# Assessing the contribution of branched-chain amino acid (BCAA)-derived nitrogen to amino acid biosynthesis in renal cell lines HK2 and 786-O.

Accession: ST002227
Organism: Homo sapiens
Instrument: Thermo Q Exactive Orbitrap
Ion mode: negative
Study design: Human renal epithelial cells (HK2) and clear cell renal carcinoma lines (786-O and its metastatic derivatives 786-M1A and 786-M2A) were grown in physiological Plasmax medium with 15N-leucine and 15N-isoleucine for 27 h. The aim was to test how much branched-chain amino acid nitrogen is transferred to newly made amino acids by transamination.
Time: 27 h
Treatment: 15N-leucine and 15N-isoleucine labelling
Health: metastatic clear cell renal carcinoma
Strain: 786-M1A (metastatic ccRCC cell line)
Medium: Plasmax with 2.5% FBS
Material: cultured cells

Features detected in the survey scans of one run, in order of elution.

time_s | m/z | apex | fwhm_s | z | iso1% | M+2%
657 | 155.009 | 4.4e5 | 13 | - | - | -
657 | 383.972 | 4.0e5 | 16 | - | - | -
657 | 231.955 | 2.9e5 | 9 | - | - | -
657 | 173.009 | 1.5e5 | 9 | - | - | -
657 | 196.070 | 1.4e5 | 13 | - | - | -
657 | 331.013 | 1.1e5 | 11 | - | - | -
657 | 442.069 | 1.1e5 | 8 | - | - | -
657 | 143.975 | 1.1e5 | 10 | - | - | -
657 | 238.108 | 8.7e4 | 10 | - | - | -
657 | 234.158 | 8.4e4 | 18 | - | - | -
657 | 443.065 | 7.4e4 | 9 | - | - | -
657 | 216.012 | 7.1e4 | 10 | - | - | -
657 | 310.028 | 6.8e4 | 10 | - | - | -
657 | 478.066 | 6.5e4 | 11 | 1 | 49 | -
657 | 307.125 | 6.4e4 | 10 | - | - | -
657 | 464.050 | 6.3e4 | 8 | - | - | -
657 | 232.952 | 6.2e4 | 5 | - | - | -
657 | 465.047 | 6.1e4 | 8 | - | - | -
657 | 116.921 | 6.0e4 | 19 | - | - | -
657 | 251.988 | 5.3e4 | 5 | - | - | -
657 | 500.048 | 5.3e4 | 9 | - | - | -
657 | 461.950 | 5.1e4 | 10 | - | - | -
659 | 132.026 | 5.4e5 | 5 | - | - | -
659 | 132.015 | 2.9e5 | 10 | - | - | -
659 | 160.061 | 2.0e5 | 15 | - | - | -
659 | 309.031 | 1.4e5 | 11 | - | - | -
659 | 323.047 | 1.2e5 | 16 | - | - | -
659 | 169.065 | 9.5e4 | 76 | - | - | -
659 | 272.054 | 8.9e4 | 11 | - | - | -
659 | 213.017 | 6.7e4 | 11 | - | - | -
659 | 324.044 | 6.5e4 | 11 | - | - | -
660 | 305.995 | 6.2e5 | 14 | - | - | -
660 | 115.040 | 2.2e5 | 200 | - | - | -
660 | 112.040 | 2.1e5 | 21 | - | - | -
660 | 384.970 | 1.6e5 | 14 | - | - | -
660 | 190.018 | 1.1e5 | 13 | - | - | -
660 | 86.025 | 9.9e4 | 23 | - | - | -
660 | 112.985 | 9.5e4 | 16 | - | - | -
660 | 195.001 | 6.7e4 | 14 | - | - | -
660 | 244.170 | 5.9e4 | 18 | - | - | -
660 | 264.160 | 5.8e4 | 26 | - | - | -
660 | 185.118 | 5.7e4 | 21 | - | - | -
660 | 501.046 | 5.6e4 | 10 | - | - | -
660 | 307.992 | 5.4e4 | 11 | - | - | -
660 | 108.022 | 5.4e4 | 36 | - | - | -
661 | 132.026 | 4.5e5 | 5 | - | - | -
661 | 382.550 | 1.3e5 | 14 | 2 | 76 | -
661 | 219.166 | 1.0e5 | 35 | - | - | -
661 | 321.008 | 1.0e5 | 11 | - | - | -
661 | 249.170 | 1.0e5 | 48 | - | - | -
661 | 146.028 | 6.9e4 | 10 | - | - | -
662 | 194.004 | 2.0e5 | 18 | - | - | -
662 | 468.129 | 8.8e4 | 9 | - | - | -
662 | 130.087 | 6.4e4 | 25 | - | - | -
664 | 84.009 | 6.2e5 | 15 | - | - | -
664 | 254.882 | 2.1e5 | 30 | - | - | -
664 | 217.007 | 1.9e5 | 13 | - | - | -
664 | 94.993 | 1.2e5 | 8 | - | - | -
664 | 474.146 | 1.1e5 | 18 | - | - | -
665 | 348.053 | 1.0e5 | 8 | - | - | -
665 | 398.986 | 5.3e4 | 6 | - | - | -
665 | 239.129 | 5.3e4 | 6 | - | - | -
665 | 336.898 | 5.2e4 | 21 | - | - | -
666 | 96.969 | 7.8e5 | 15 | - | - | -
666 | 114.936 | 1.2e5 | 58 | - | - | -
666 | 259.976 | 1.1e5 | 13 | - | - | -
666 | 146.052 | 1.1e5 | 14 | - | - | -
666 | 258.921 | 8.4e4 | 14 | - | - | -
666 | 341.108 | 7.7e4 | 28 | - | - | -
666 | 314.930 | 7.1e4 | 26 | - | - | -
666 | 299.968 | 6.1e4 | 16 | - | - | -
667 | 235.953 | 5.5e5 | 35 | - | - | -
667 | 231.023 | 1.3e5 | 18 | - | - | -
667 | 411.089 | 9.3e4 | 26 | - | - | -
667 | 273.992 | 7.2e4 | 20 | - | - | -
667 | 315.927 | 5.5e4 | 24 | - | - | -
667 | 197.958 | 4.9e4 | 19 | - | - | -
669 | 252.884 | 2.0e5 | 31 | - | - | -
669 | 404.104 | 1.9e5 | 18 | 1 | 16 | -
669 | 104.035 | 1.9e5 | 20 | - | - | -
669 | 240.143 | 1.1e5 | 73 | - | - | -
669 | 343.091 | 1.0e5 | 11 | - | - | -
669 | 195.051 | 9.1e4 | 49 | - | - | -
669 | 488.161 | 5.2e4 | 14 | - | - | -
669 | 141.923 | 5.0e4 | 31 | - | - | -
670 | 332.859 | 9.6e4 | 26 | - | - | -
670 | 313.984 | 5.1e4 | 13 | - | - | -
670 | 169.123 | 5.0e4 | 15 | - | - | -
670 | 83.036 | 4.9e4 | 20 | - | - | -
671 | 154.027 | 3.4e5 | 20 | - | - | -
671 | 107.934 | 3.2e5 | 164 | - | - | -
671 | 170.082 | 1.2e5 | 55 | - | - | -
671 | 94.993 | 1.2e5 | 8 | - | - | -
671 | 278.000 | 6.4e4 | 10 | - | - | -
672 | 105.936 | 6.9e5 | 14 | - | - | -
672 | 164.035 | 2.6e5 | 58 | - | - | -
672 | 155.947 | 1.8e5 | 24 | 1 | 19 | -
672 | 78.959 | 9.8e4 | 11 | - | - | -
672 | 245.062 | 6.6e4 | 25 | - | - | -
672 | 311.901 | 6.1e4 | 23 | - | - | -
672 | 94.971 | 4.8e4 | 9 | - | - | -
674 | 78.919 | 1.5e5 | 15 | - | - | -
674 | 133.087 | 7.6e4 | 34 | - | - | -
674 | 262.144 | 6.9e4 | 26 | - | - | -
674 | 343.124 | 6.0e4 | 15 | - | - | -
674 | 228.064 | 5.2e4 | 13 | - | - | -
675 | 208.934 | 1.9e5 | 23 | - | - | -
675 | 132.868 | 1.3e5 | 5 | - | - | -
675 | 118.051 | 8.8e4 | 46 | - | - | -
675 | 286.911 | 7.8e4 | 18 | - | - | -
675 | 210.931 | 7.6e4 | 21 | - | - | -
675 | 134.865 | 5.9e4 | 20 | - | - | -
675 | 236.953 | 5.9e4 | 24 | - | - | -
675 | 183.082 | 5.7e4 | 5 | - | - | -
675 | 130.095 | 5.2e4 | 44 | - | - | -
676 | 95.980 | 5.1e5 | 19 | - | - | -
676 | 174.962 | 1.5e5 | 49 | - | - | -
676 | 142.917 | 1.3e5 | 25 | - | - | -
676 | 391.908 | 5.7e4 | 24 | - | - | -
677 | 102.056 | 6.6e5 | 18 | - | - | -
677 | 182.058 | 6.3e5 | 24 | 1 | 6 | -
677 | 146.966 | 4.1e5 | 21 | - | - | -
677 | 334.125 | 3.6e5 | 11 | 1 | 12 | -
677 | 140.919 | 1.2e5 | 26 | - | - | -
677 | 154.037 | 1.2e5 | 57 | - | - | -
677 | 122.985 | 8.2e4 | 24 | - | - | -
677 | 172.970 | 5.6e4 | 21 | - | - | -
679 | 101.024 | 4.6e5 | 5 | - | - | -
679 | 96.977 | 3.8e5 | 180 | - | - | -
679 | 294.903 | 1.2e5 | 23 | - | - | -
679 | 229.083 | 6.0e4 | 11 | - | - | -
679 | 370.868 | 5.5e4 | 26 | - | - | -
680 | 84.009 | 5.8e5 | 8 | 1 | 4 | -
680 | 184.967 | 1.9e5 | 73 | - | - | -
680 | 152.011 | 6.7e4 | 21 | - | - | -
680 | 400.867 | 6.2e4 | 19 | - | - | -
681 | 174.954 | 6.5e5 | 50 | - | - | -
681 | 171.006 | 5.0e5 | 13 | - | - | -
681 | 178.815 | 1.0e5 | 25 | - | - | -
681 | 330.861 | 7.7e4 | 24 | - | - | -
682 | 138.019 | 5.0e5 | 16 | - | - | -
682 | 300.049 | 1.5e5 | 15 | - | - | -
682 | 253.050 | 1.1e5 | 24 | - | - | -
682 | 328.879 | 1.0e5 | 20 | - | - | -
682 | 127.040 | 6.7e4 | 34 | - | - | -
682 | 222.764 | 5.4e4 | 28 | - | - | -
682 | 426.161 | 5.1e4 | 9 | - | - | -
684 | 146.017 | 4.6e5 | 5 | 1 | 16 | -
684 | 103.003 | 1.3e5 | 24 | - | - | -
684 | 334.896 | 1.1e5 | 21 | - | - | -
684 | 276.931 | 6.7e4 | 20 | - | - | -
684 | 176.817 | 6.4e4 | 28 | - | - | -
684 | 180.812 | 6.1e4 | 23 | - | - | -
684 | 394.850 | 6.0e4 | 15 | - | - | -
684 | 398.972 | 5.3e4 | 8 | - | - | -
684 | 109.052 | 4.8e4 | 19 | - | - | -
685 | 95.980 | 4.6e5 | 5 | - | - | -
686 | 103.040 | 2.6e5 | 14 | - | - | -
686 | 227.201 | 8.1e4 | 44 | - | - | -
687 | 93.019 | 1.1e5 | 26 | - | - | -
687 | 145.031 | 9.6e4 | 11 | - | - | -
687 | 206.988 | 6.1e4 | 9 | - | - | -
687 | 229.991 | 6.0e4 | 9 | - | - | -
689 | 138.019 | 5.0e5 | 6 | - | - | -
689 | 166.996 | 1.9e5 | 13 | - | - | -
689 | 227.936 | 1.5e5 | 10 | - | - | -
689 | 179.029 | 1.3e5 | 13 | - | - | -
689 | 219.186 | 8.8e4 | 41 | - | - | -
689 | 144.030 | 8.3e4 | 9 | - | - | -
689 | 280.103 | 7.9e4 | 15 | - | - | -
689 | 239.016 | 7.6e4 | 16 | - | - | -
689 | 266.998 | 6.7e4 | 5 | - | - | -
689 | 260.129 | 5.9e4 | 53 | - | - | -
689 | 194.038 | 5.7e4 | 16 | - | - | -
689 | 272.960 | 5.5e4 | 6 | - | - | -
689 | 323.028 | 5.2e4 | 9 | - | - | -
690 | 258.038 | 1.8e5 | 13 | - | - | -
690 | 396.956 | 1.0e5 | 11 | - | - | -
690 | 223.045 | 7.2e4 | 13 | - | - | -
690 | 171.041 | 6.8e4 | 9 | - | - | -
690 | 179.070 | 6.1e4 | 15 | - | - | -
690 | 279.982 | 5.9e4 | 5 | - | - | -
690 | 259.985 | 5.6e4 | 19 | - | - | -
690 | 428.026 | 5.4e4 | 11 | - | - | -
691 | 84.009 | 6.3e5 | 11 | - | - | -
691 | 99.009 | 5.4e5 | 9 | - | - | -
691 | 102.056 | 5.3e5 | 35 | - | - | -
691 | 134.047 | 4.7e5 | 10 | - | - | -
691 | 487.100 | 2.9e5 | 11 | 1 | 18 | -
691 | 169.098 | 2.7e5 | 53 | - | - | -
691 | 125.024 | 2.3e5 | 15 | - | - | -
691 | 87.009 | 1.8e5 | 33 | - | - | -
691 | 344.975 | 1.6e5 | 14 | - | - | -
691 | 78.959 | 1.1e5 | 19 | - | - | -
691 | 177.040 | 9.3e4 | 16 | - | - | -
691 | 116.959 | 9.1e4 | 33 | - | - | -
691 | 155.071 | 7.4e4 | 59 | - | - | -
691 | 318.979 | 6.2e4 | 11 | - | - | -
692 | 260.980 | 6.5e5 | 18 | - | - | -
692 | 201.038 | 4.2e5 | 11 | 1 | 6 | -
692 | 125.900 | 3.4e5 | 14 | - | - | -
692 | 239.022 | 2.0e5 | 16 | - | - | -
692 | 241.030 | 1.9e5 | 14 | - | - | -
692 | 145.009 | 1.9e5 | 13 | - | - | -
692 | 263.038 | 1.8e5 | 13 | - | - | -
692 | 235.013 | 1.6e5 | 11 | - | - | -
692 | 141.019 | 1.6e5 | 11 | - | - | -
692 | 245.027 | 8.6e4 | 13 | - | - | -
692 | 259.022 | 7.7e4 | 13 | - | - | -
692 | 257.033 | 7.4e4 | 19 | - | - | -
692 | 307.002 | 7.1e4 | 9 | - | - | -
692 | 190.972 | 6.6e4 | 14 | - | - | -
692 | 285.020 | 6.2e4 | 9 | - | - | -
692 | 94.977 | 6.1e4 | 10 | - | - | -
692 | 344.098 | 6.0e4 | 8 | - | - | -
692 | 451.040 | 4.9e4 | 8 | - | - | -
694 | 278.981 | 4.3e5 | 14 | - | - | -
694 | 221.012 | 3.0e5 | 15 | - | - | -
694 | 154.062 | 2.7e5 | 40 | - | - | -
694 | 225.061 | 2.1e5 | 13 | - | - | -
694 | 367.105 | 1.8e5 | 9 | - | - | -
694 | 239.077 | 1.7e5 | 13 | - | - | -
694 | 346.055 | 1.2e5 | 18 | - | - | -
694 | 159.029 | 1.0e5 | 16 | - | - | -
694 | 113.024 | 9.1e4 | 40 | - | - | -
694 | 219.048 | 7.6e4 | 15 | - | - | -
694 | 244.119 | 6.2e4 | 10 | - | - | -
694 | 366.108 | 6.2e4 | 6 | - | - | -
694 | 473.239 | 6.1e4 | 14 | - | - | -
694 | 298.989 | 6.0e4 | 13 | - | - | -
694 | 205.052 | 5.7e4 | 10 | - | - | -
694 | 139.023 | 5.1e4 | 10 | - | - | -
695 | 258.982 | 7.0e5 | 18 | - | - | -
695 | 429.058 | 4.6e5 | 10 | 1 | 12 | -
695 | 283.029 | 2.0e5 | 10 | - | - | -
695 | 179.082 | 1.8e5 | 9 | - | - | -
695 | 349.161 | 1.4e5 | 13 | - | - | -
695 | 317.000 | 1.2e5 | 16 | - | - | -
695 | 361.007 | 1.0e5 | 10 | - | - | -
695 | 131.035 | 7.1e4 | 55 | - | - | -
695 | 136.991 | 5.1e4 | 8 | - | - | -
696 | 417.188 | 4.2e5 | 14 | 1 | 25 | -
696 | 134.047 | 4.1e5 | 25 | - | - | -
696 | 80.917 | 2.2e5 | 43 | - | - | -
696 | 78.959 | 1.7e5 | 5 | - | - | -
696 | 116.035 | 9.9e4 | 71 | - | - | -
696 | 194.082 | 8.6e4 | 67 | - | - | -
696 | 163.061 | 8.2e4 | 57 | - | - | -
696 | 126.905 | 7.6e4 | 59 | - | - | -
697 | 650.038 | 3.2e5 | 13 | 1 | 32 | -
697 | 140.071 | 9.3e4 | 16 | - | - | -
697 | 396.114 | 8.6e4 | 11 | - | - | -
697 | 246.968 | 6.9e4 | 13 | - | - | -
697 | 256.236 | 5.9e4 | 33 | - | - | -
699 | 138.019 | 4.9e5 | 10 | - | - | -
699 | 95.980 | 4.7e5 | 14 | - | - | -
699 | 238.127 | 2.2e5 | 74 | - | - | -
699 | 188.092 | 1.7e5 | 25 | - | - | -
699 | 672.020 | 1.4e5 | 13 | 1 | 34 | -
699 | 411.089 | 1.4e5 | 13 | - | - | -
699 | 294.179 | 9.9e4 | 24 | - | - | -
699 | 639.047 | 9.5e4 | 9 | - | - | -
699 | 644.021 | 8.4e4 | 11 | - | - | -
699 | 156.066 | 7.7e4 | 54 | - | - | -
699 | 120.045 | 7.6e4 | 55 | - | - | -
699 | 710.047 | 7.1e4 | 10 | - | - | -
699 | 191.019 | 6.8e4 | 9 | - | - | -
699 | 94.030 | 6.6e4 | 60 | - | - | -
699 | 201.017 | 6.5e4 | 9 | - | - | -
699 | 632.069 | 5.7e4 | 6 | - | - | -
699 | 94.990 | 5.4e4 | 34 | - | - | -
699 | 628.555 | 5.2e4 | 9 | - | - | -
699 | 219.208 | 4.9e4 | 21 | - | - | -
700 | 125.900 | 3.1e5 | 20 | - | - | -
700 | 94.993 | 1.5e5 | 9 | - | - | -
700 | 159.066 | 1.0e5 | 65 | - | - | -
700 | 215.092 | 6.3e4 | 16 | - | - | -
700 | 666.004 | 5.5e4 | 9 | - | - | -
701 | 170.996 | 5.5e5 | 81 | - | - | -
701 | 232.010 | 1.8e5 | 11 | - | - | -
701 | 281.150 | 1.3e5 | 74 | - | - | -
701 | 273.038 | 9.5e4 | 13 | - | - | -
701 | 192.018 | 8.9e4 | 11 | - | - | -
701 | 265.148 | 8.1e4 | 28 | - | - | -
701 | 210.931 | 6.9e4 | 13 | - | - | -
701 | 272.003 | 5.3e4 | 6 | - | - | -
702 | 94.983 | 9.9e4 | 15 | - | - | -
704 | 310.902 | 2.5e5 | 20 | - | - | -
704 | 80.917 | 2.3e5 | 13 | - | - | -
704 | 196.903 | 1.5e5 | 25 | - | - | -
704 | 140.978 | 8.5e4 | 27 | - | - | -
705 | 96.977 | 3.6e5 | 13 | - | - | -
705 | 274.880 | 8.6e4 | 20 | - | - | -
705 | 370.868 | 6.0e4 | 20 | - | - | -
706 | 121.029 | 7.8e5 | 51 | - | - | -
706 | 195.905 | 6.0e5 | 62 | - | - | -
706 | 613.140 | 4.8e5 | 11 | 1 | 29 | -
706 | 233.924 | 2.8e5 | 23 | 1 | 11 | -
706 | 254.882 | 2.1e5 | 20 | - | - | -
706 | 314.930 | 7.6e4 | 18 | - | - | -
706 | 332.859 | 7.4e4 | 15 | - | - | -
706 | 236.953 | 5.8e4 | 11 | - | - | -
706 | 311.901 | 5.6e4 | 18 | - | - | -
707 | 95.980 | 5.2e5 | 27 | - | - | -
707 | 313.931 | 4.1e5 | 20 | - | - | -
707 | 229.011 | 2.5e5 | 27 | - | - | -
707 | 115.003 | 2.5e5 | 26 | - | - | -
707 | 117.928 | 2.2e5 | 54 | - | - | -
707 | 78.919 | 2.0e5 | 40 | - | - | -
707 | 234.921 | 2.0e5 | 19 | - | - | -
707 | 292.891 | 1.4e5 | 18 | - | - | -
707 | 132.923 | 8.6e4 | 50 | - | - | -
707 | 330.861 | 7.8e4 | 18 | - | - | -
707 | 118.927 | 6.6e4 | 19 | - | - | -
707 | 391.908 | 6.2e4 | 16 | - | - | -
707 | 118.918 | 5.6e4 | 9 | - | - | -
709 | 76.970 | 3.4e5 | 54 | - | - | -
709 | 273.883 | 2.1e5 | 24 | - | - | -
709 | 192.911 | 1.9e5 | 63 | - | - | -
709 | 334.896 | 1.8e5 | 16 | - | - | -
709 | 350.860 | 1.3e5 | 25 | 1 | 29 | -
709 | 142.917 | 1.1e5 | 20 | - | - | -
709 | 270.888 | 5.6e4 | 13 | - | - | -
710 | 228.931 | 3.5e5 | 19 | - | - | -
710 | 114.934 | 9.5e4 | 53 | - | - | -
710 | 196.910 | 6.0e4 | 20 | - | - | -
711 | 146.966 | 4.6e5 | 14 | - | - | -
711 | 188.939 | 1.7e5 | 19 | - | - | -
711 | 400.867 | 1.1e5 | 14 | - | - | -
711 | 134.961 | 1.1e5 | 43 | - | - | -
711 | 206.949 | 7.0e4 | 22 | - | - | -
711 | 101.981 | 5.1e4 | 15 | - | - | -
713 | 156.943 | 3.5e5 | 64 | - | - | -
713 | 328.879 | 1.5e5 | 19 | - | - | -
713 | 394.850 | 1.2e5 | 14 | - | - | -
713 | 140.919 | 1.1e5 | 18 | - | - | -
713 | 312.914 | 7.3e4 | 16 | - | - | -
713 | 185.118 | 5.2e4 | 8 | - | - | -
713 | 94.971 | 5.2e4 | 15 | - | - | -
713 | 176.817 | 5.1e4 | 19 | - | - | -
714 | 162.960 | 2.6e5 | 24 | - | - | -
714 | 222.914 | 2.1e5 | 21 | - | - | -
714 | 262.907 | 1.7e5 | 15 | - | - | -
714 | 122.967 | 1.6e5 | 62 | - | - | -
714 | 94.993 | 1.5e5 | 10 | - | - | -
714 | 93.019 | 1.1e5 | 30 | - | - | -
714 | 434.842 | 5.0e4 | 13 | - | - | -
715 | 454.571 | 1.0e5 | 9 | 2 | 71 | -
715 | 268.924 | 7.0e4 | 13 | - | - | -
715 | 180.813 | 5.4e4 | 16 | - | - | -
715 | 111.045 | 4.9e4 | 13 | - | - | -
716 | 132.997 | 4.7e5 | 10 | - | - | -
716 | 133.006 | 3.4e5 | 11 | - | - | -
716 | 294.903 | 1.5e5 | 19 | - | - | -
716 | 219.186 | 8.5e4 | 28 | - | - | -
716 | 177.092 | 7.2e4 | 38 | - | - | -
716 | 194.988 | 6.7e4 | 5 | - | - | -
718 | 105.936 | 6.4e5 | 6 | - | - | -
718 | 154.996 | 2.7e5 | 9 | - | - | -
718 | 132.971 | 2.0e5 | 13 | - | - | -
718 | 136.021 | 9.4e4 | 8 | - | - | -
719 | 217.991 | 3.4e5 | 6 | - | - | -
719 | 76.970 | 2.6e5 | 17 | - | - | -
719 | 87.009 | 1.9e5 | 41 | - | - | -
719 | 135.081 | 1.3e5 | 122 | - | - | -
719 | 166.957 | 1.3e5 | 64 | - | - | -
720 | 289.017 | 6.4e5 | 4 | - | - | -
720 | 384.957 | 3.8e5 | 9 | - | - | -
720 | 78.959 | 3.7e5 | 4 | - | - | -
720 | 80.012 | 2.6e5 | 184 | - | - | -
720 | 236.988 | 2.2e5 | 10 | - | - | -
720 | 98.967 | 1.3e5 | 71 | - | - | -
720 | 224.915 | 1.2e5 | 6 | - | - | -
722 | 308.991 | 5.1e5 | 5 | - | - | -
722 | 232.939 | 2.9e5 | 6 | - | - | -
722 | 215.936 | 2.3e5 | 10 | - | - | -
722 | 314.965 | 1.2e5 | 5 | - | - | -
722 | 221.946 | 1.1e5 | 9 | - | - | -
722 | 260.892 | 7.2e4 | 6 | - | - | -
723 | 105.936 | 5.7e5 | 39 | - | - | -
723 | 140.011 | 4.2e5 | 17 | - | - | -
723 | 125.900 | 2.7e5 | 18 | - | - | -
723 | 274.025 | 2.6e5 | 5 | - | - | -
723 | 166.051 | 7.2e4 | 166 | - | - | -
724 | 272.947 | 2.8e5 | 6 | - | - | -
724 | 133.027 | 1.6e5 | 14 | - | - | -
724 | 274.872 | 1.6e5 | 5 | - | - | -
724 | 172.025 | 1.5e5 | 53 | - | - | -
724 | 554.822 | 1.1e5 | 6 | - | - | -
724 | 456.845 | 9.4e4 | 5 | - | - | -
724 | 450.829 | 6.7e4 | 17 | - | - | -
725 | 103.999 | 5.1e5 | 12 | - | - | -
725 | 254.936 | 1.3e5 | 5 | - | - | -
727 | 158.925 | 5.2e5 | 4 | - | - | -
727 | 93.001 | 2.6e5 | 239 | - | - | -
727 | 251.165 | 1.8e5 | 410 | - | - | -
727 | 239.059 | 9.8e4 | 9 | - | - | -
727 | 265.147 | 8.1e4 | 11 | - | - | -
728 | 221.060 | 4.0e5 | 13 | - | - | -
728 | 152.986 | 2.0e5 | 13 | - | - | -
